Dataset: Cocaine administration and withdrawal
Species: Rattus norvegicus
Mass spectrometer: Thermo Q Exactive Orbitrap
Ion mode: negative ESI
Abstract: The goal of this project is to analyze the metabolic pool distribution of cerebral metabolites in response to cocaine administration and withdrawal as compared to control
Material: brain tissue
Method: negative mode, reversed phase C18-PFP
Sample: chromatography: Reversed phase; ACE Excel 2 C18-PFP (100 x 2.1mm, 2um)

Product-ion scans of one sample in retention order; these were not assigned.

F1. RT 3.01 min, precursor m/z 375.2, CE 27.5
255.1	100

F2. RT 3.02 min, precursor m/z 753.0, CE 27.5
241.2	5
255.1	40
256.2	20
375.1	89
376.2	100

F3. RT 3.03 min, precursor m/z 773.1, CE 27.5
396.6	4
397.2	17
457.2	6
533.2	15
535.3	5
653.2	100
655.3	4
753.3	5

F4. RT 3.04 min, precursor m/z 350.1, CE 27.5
306.1	100
307.2	6

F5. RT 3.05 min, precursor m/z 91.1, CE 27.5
59.0	6
71.0	9
88.9	4
91.0	100

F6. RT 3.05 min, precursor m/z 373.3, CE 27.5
241.0	100
255.1	100
256.2	7
257.1	50
258.1	9
283.1	11
284.4	4
313.1	3
328.0	4
329.3	4
344.1	3
354.2	5
355.0	10
356.2	3

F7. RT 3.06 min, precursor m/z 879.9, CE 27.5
836.0	9
836.7	15
842.9	7
843.7	8
849.2	3
858.2	100
859.0	16
865.0	8
865.6	12

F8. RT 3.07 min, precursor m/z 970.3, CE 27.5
349.2	6
737.3	28
746.2	4
777.0	10
786.1	37
786.9	7
952.2	100
953.0	31
961.0	6

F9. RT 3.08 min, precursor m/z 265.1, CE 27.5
151.9	3
194.0	100
195.0	10
205.9	12
223.0	5

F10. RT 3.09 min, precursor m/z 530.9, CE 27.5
265.1	100

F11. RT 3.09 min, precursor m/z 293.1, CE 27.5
249.0	100
250.1	13

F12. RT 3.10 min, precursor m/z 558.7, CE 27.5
293.0	100
397.4	4
539.4	7
540.2	6
541.0	5
